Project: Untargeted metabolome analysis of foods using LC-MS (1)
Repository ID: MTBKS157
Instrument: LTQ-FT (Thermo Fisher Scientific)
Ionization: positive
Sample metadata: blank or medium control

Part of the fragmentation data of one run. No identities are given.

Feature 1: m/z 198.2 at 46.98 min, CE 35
#1 66.8	333
#2 69.0	165
#3 82.9	830
#4 93.0	375
#5 94.9	775
#6 96.9	958
#7 100.2	202
#8 107.1	1000
#9 109.2	161
#10 110.1	193
#11 111.0	365
#12 114.1	193
#13 121.0	690
#14 128.0	535
#15 135.2	229
#16 136.2	140
#17 142.1	165
#18 152.6	187
#19 156.1	653
#20 163.0	114
#21 169.9	243
#22 180.0	502

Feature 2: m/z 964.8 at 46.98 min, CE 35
#1 889.2	1000
#2 928.9	906
#3 947.9	218
#4 955.8	799

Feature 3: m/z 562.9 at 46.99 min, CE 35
#1 309.5	267
#2 365.4	302
#3 381.2	139
#4 433.6	339
#5 446.3	409
#6 473.3	209
#7 508.9	858
#8 527.2	669
#9 532.1	383
#10 544.9	1000

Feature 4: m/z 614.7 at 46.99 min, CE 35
#1 273.3	134
#2 277.2	346
#3 317.4	448
#4 366.2	739
#5 551.5	524
#6 553.5	312
#7 578.6	171
#8 592.9	745
#9 595.9	738
#10 597.4	1000
#11 614.7	312

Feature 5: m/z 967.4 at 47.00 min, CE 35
#1 777.7	434
#2 910.4	1000
#3 949.1	717
#4 967.5	869

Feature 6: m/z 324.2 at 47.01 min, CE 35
#1 268.2	1000

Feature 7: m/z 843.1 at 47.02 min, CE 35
#1 660.9	799
#2 711.2	176
#3 771.6	131
#4 784.8	583
#5 798.6	1000
#6 807.4	264
#7 818.0	156
#8 818.6	380
#9 824.9	271

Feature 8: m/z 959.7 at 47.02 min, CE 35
#1 847.5	1000

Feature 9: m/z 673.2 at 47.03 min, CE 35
#1 441.4	880
#2 651.7	394
#3 653.5	341
#4 655.4	1000

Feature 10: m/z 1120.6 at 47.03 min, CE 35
#1 691.5	544
#2 990.4	1000

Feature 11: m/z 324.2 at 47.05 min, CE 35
#1 268.1	1000

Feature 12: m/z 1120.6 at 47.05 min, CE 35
#1 779.2	844
#2 859.1	638
#3 1090.5	952
#4 1093.8	550
#5 1120.2	1000

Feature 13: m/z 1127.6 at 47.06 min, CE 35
#1 617.6	1000
#2 734.6	866

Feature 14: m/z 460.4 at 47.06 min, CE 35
#1 197.0	345
#2 221.8	274
#3 310.5	386
#4 414.4	1000
#5 415.3	183
#6 416.6	294
#7 418.8	588
#8 443.1	538
#9 444.6	183

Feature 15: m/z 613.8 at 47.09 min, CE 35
#1 167.0	331
#2 353.1	1000
#3 415.6	732
#4 432.9	400
#5 517.4	593
#6 539.5	645
#7 567.2	383
#8 573.0	541
#9 580.0	284
#10 596.0	670
#11 605.3	742

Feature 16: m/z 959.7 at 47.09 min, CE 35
#1 476.7	344
#2 569.0	512
#3 851.0	1000
#4 852.0	455
#5 923.3	313
#6 955.3	871
#7 959.9	547

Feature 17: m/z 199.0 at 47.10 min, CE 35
#1 68.9	65
#2 70.3	82
#3 71.0	48
#4 79.1	168
#5 82.9	239
#6 84.9	51
#7 94.9	193
#8 96.2	62
#9 96.9	48
#10 98.1	58
#11 99.1	48
#12 100.0	175
#13 111.0	161
#14 113.0	48
#15 114.1	89
#16 120.9	93
#17 122.8	72
#18 128.0	169
#19 140.4	75
#20 158.0	1000
#21 163.0	140
#22 180.8	721

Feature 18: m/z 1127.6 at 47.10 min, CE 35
#1 600.5	169
#2 643.8	431
#3 671.6	851
#4 896.2	484
#5 931.6	1000

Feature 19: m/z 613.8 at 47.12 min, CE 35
#1 287.8	167
#2 436.9	450
#3 524.6	491
#4 540.1	266
#5 560.8	813
#6 572.6	435
#7 591.1	951
#8 593.5	291
#9 595.8	1000
#10 597.5	185

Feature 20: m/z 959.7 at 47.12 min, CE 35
#1 770.8	794
#2 885.3	971
#3 915.4	1000

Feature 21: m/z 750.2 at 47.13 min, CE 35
#1 433.7	125
#2 658.9	162
#3 667.4	200
#4 698.7	234
#5 713.5	59
#6 732.5	1000
#7 733.3	664

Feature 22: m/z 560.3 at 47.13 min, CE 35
#1 278.2	548
#2 398.9	988
#3 442.3	348
#4 475.8	271
#5 478.4	575
#6 502.0	654
#7 505.5	427
#8 511.5	309
#9 513.9	253
#10 516.2	920
#11 517.1	191
#12 532.8	334
#13 542.6	1000
#14 543.6	739
#15 551.2	512

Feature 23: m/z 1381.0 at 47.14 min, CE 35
#1 394.9	436
#2 589.2	307
#3 736.0	1000
#4 938.4	410

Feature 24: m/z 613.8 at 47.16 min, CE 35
#1 420.0	1000

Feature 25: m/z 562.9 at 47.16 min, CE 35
#1 192.1	550
#2 243.3	156
#3 392.3	957
#4 394.0	383
#5 431.2	852
#6 503.7	269
#7 516.4	185
#8 526.1	839
#9 527.8	399
#10 534.0	468
#11 540.6	285
#12 544.4	1000
#13 545.6	524

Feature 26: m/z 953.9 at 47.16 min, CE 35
#1 255.2	169
#2 721.1	270
#3 930.8	712
#4 933.5	1000
#5 934.1	281
#6 936.4	484

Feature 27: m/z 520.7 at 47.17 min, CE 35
#1 169.0	160
#2 281.9	152
#3 309.4	290
#4 327.6	142
#5 439.2	180
#6 461.2	200
#7 467.5	490
#8 478.1	230
#9 503.4	585
#10 508.2	1000

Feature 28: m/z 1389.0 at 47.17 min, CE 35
#1 1232.5	1000

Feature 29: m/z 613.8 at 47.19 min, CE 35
#1 204.7	87
#2 226.3	1000
#3 280.9	748
#4 298.3	298
#5 313.4	165
#6 393.2	96
#7 400.4	130
#8 462.2	298
#9 473.3	121
#10 476.3	139
#11 502.0	218
#12 509.0	122
#13 567.1	452
#14 585.9	157
#15 595.0	234
#16 596.4	787
#17 613.9	269

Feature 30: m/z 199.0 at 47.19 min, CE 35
#1 82.8	655
#2 83.7	197
#3 85.0	298
#4 93.1	377
#5 95.3	342
#6 96.9	659
#7 107.0	404
#8 112.9	380
#9 121.2	81
#10 123.0	163
#11 135.0	270
#12 138.9	368
#13 140.8	194
#14 143.2	126
#15 152.8	343
#16 156.3	171
#17 158.0	1000
#18 180.9	878

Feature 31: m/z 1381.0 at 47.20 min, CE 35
#1 938.4	1000

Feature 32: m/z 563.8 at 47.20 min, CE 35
#1 371.0	151
#2 451.1	301
#3 463.9	1000
#4 518.3	751
#5 542.3	307
#6 554.0	210

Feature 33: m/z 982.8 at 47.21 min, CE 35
#1 638.4	167
#2 854.7	421
#3 931.0	300
#4 946.4	650
#5 947.1	1000
#6 956.5	921

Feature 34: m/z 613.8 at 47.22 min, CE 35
#1 308.4	192
#2 389.1	416
#3 400.5	181
#4 437.4	139
#5 438.9	195
#6 586.0	373
#7 595.0	596
#8 595.9	1000

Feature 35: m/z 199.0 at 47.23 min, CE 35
#1 71.8	67
#2 80.0	103
#3 81.0	134
#4 83.0	365
#5 95.0	105
#6 96.2	92
#7 97.0	321
#8 98.1	63
#9 99.0	66
#10 100.2	182
#11 107.1	189
#12 121.7	87
#13 125.2	143
#14 128.3	87
#15 128.9	66
#16 131.0	103
#17 135.2	195
#18 139.0	87
#19 141.0	93
#20 157.9	1000
#21 163.0	308
#22 180.9	622

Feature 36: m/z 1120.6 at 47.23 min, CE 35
#1 766.2	1000
#2 889.9	510
#3 1011.6	889

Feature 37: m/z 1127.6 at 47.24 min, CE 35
#1 710.6	343
#2 1002.5	1000

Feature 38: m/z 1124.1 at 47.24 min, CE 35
#1 324.1	885
#2 669.1	653
#3 690.3	878
#4 1087.7	1000
#5 1105.6	307
#6 1111.2	559
#7 1124.2	285

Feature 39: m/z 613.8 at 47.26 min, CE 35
#1 226.4	156
#2 265.1	336
#3 270.2	300
#4 415.1	218
#5 421.7	289
#6 443.9	168
#7 455.2	540
#8 463.7	228
#9 486.9	348
#10 523.2	108
#11 566.9	648
#12 569.0	108
#13 570.8	396
#14 577.9	96
#15 594.8	180
#16 595.4	793
#17 596.0	1000
#18 598.3	517
#19 601.9	156

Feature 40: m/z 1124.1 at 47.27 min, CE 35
#1 668.3	156
#2 879.0	263
#3 892.4	62
#4 992.2	65
#5 1061.3	1000

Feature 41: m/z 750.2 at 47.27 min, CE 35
#1 542.2	611
#2 564.2	234
#3 613.0	239
#4 646.8	461
#5 671.9	272
#6 699.3	975
#7 708.3	417
#8 714.0	922
#9 722.2	195
#10 731.9	857
#11 739.0	395
#12 741.1	1000

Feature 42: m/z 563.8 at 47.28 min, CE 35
#1 259.3	152
#2 271.1	181
#3 312.9	162
#4 371.0	733
#5 389.5	190
#6 415.6	114
#7 455.0	152
#8 505.0	127
#9 517.6	241
#10 537.1	1000
#11 545.4	507

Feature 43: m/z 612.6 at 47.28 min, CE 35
#1 260.0	482
#2 356.0	480
#3 442.3	871
#4 549.3	1000
#5 586.0	723
#6 594.0	838

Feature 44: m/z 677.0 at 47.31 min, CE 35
#1 527.1	167
#2 577.2	285
#3 588.9	298
#4 610.4	320
#5 632.2	558
#6 635.1	404
#7 659.1	1000
#8 670.4	736

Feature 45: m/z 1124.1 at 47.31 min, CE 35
#1 316.8	428
#2 359.7	238
#3 680.2	430
#4 762.9	269
#5 779.1	414
#6 972.1	1000
#7 1017.3	794
#8 1091.8	863

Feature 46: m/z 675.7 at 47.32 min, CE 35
#1 516.3	600
#2 558.0	353
#3 586.7	888
#4 609.8	221
#5 620.8	625
#6 639.1	1000
#7 656.7	889

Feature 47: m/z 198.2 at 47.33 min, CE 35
#1 66.9	150
#2 69.0	167
#3 81.1	127
#4 83.0	450
#5 84.7	84
#6 92.9	134
#7 95.0	196
#8 96.9	705
#9 100.0	314
#10 102.1	140
#11 107.0	596
#12 110.6	424
#13 112.0	134
#14 114.2	346
#15 119.3	92
#16 121.0	1000
#17 125.1	107
#18 134.2	96
#19 138.3	99
#20 155.0	98
#21 156.7	671
#22 163.2	139

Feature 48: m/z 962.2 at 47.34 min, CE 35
#1 880.9	169
#2 944.0	1000

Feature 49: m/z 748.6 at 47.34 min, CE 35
#1 474.2	528
#2 639.0	295
#3 644.2	541
#4 686.5	370
#5 695.6	264
#6 705.1	528
#7 712.5	1000
#8 713.2	362
#9 720.8	224
#10 728.2	459
#11 729.4	708

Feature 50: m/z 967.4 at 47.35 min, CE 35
#1 538.0	695
#2 633.5	388
#3 807.5	471
#4 871.7	266
#5 873.2	1000
#6 894.6	995

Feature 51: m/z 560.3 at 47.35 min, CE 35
#1 397.4	496
#2 416.2	294
#3 479.9	333
#4 499.1	354
#5 503.5	368
#6 514.1	1000
#7 523.8	222
#8 532.2	578
#9 541.7	302
#10 543.4	282

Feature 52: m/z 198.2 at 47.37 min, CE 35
#1 69.0	1000
#2 71.9	155
#3 79.2	121
#4 81.0	160
#5 82.9	702
#6 84.7	262
#7 92.9	514
#8 95.0	706
#9 96.8	473
#10 106.9	657
#11 110.9	406
#12 113.9	527
#13 121.0	422
#14 125.0	191
#15 128.0	437
#16 135.1	565
#17 139.1	237
#18 141.2	449
#19 156.9	464
#20 179.9	796
#21 182.2	175
#22 184.8	163

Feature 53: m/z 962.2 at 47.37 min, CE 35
#1 900.6	92
#2 920.1	1000
#3 926.4	775
#4 944.5	286

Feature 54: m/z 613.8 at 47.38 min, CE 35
#1 265.0	67
#2 267.0	112
#3 349.2	289
#4 381.1	100
#5 384.5	307
#6 500.3	161
#7 543.5	197
#8 548.8	85
#9 551.2	50
#10 552.4	106
#11 572.7	73
#12 577.3	112
#13 588.7	383
#14 591.6	196
#15 595.1	228
#16 596.3	175
#17 596.9	79
#18 597.9	117
#19 604.6	1000

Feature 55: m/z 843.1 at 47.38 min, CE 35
#1 394.3	109
#2 640.6	50
#3 673.2	1000
#4 712.6	158
#5 798.2	339

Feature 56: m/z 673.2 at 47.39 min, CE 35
#1 283.9	555
#2 286.5	464
#3 491.2	210
#4 600.7	626
#5 620.1	376
#6 633.1	558
#7 637.8	705
#8 655.0	1000
#9 663.4	607
#10 673.4	881

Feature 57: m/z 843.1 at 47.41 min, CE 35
#1 706.0	1000

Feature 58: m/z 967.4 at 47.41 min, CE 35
#1 439.4	179
#2 732.1	409
#3 895.2	1000
#4 946.6	366
#5 948.6	662
#6 967.7	214

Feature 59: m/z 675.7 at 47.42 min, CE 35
#1 499.0	247
#2 633.8	1000
#3 639.3	380
#4 641.9	147
#5 667.2	990

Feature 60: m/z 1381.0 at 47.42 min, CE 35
#1 543.9	101
#2 1373.7	1000
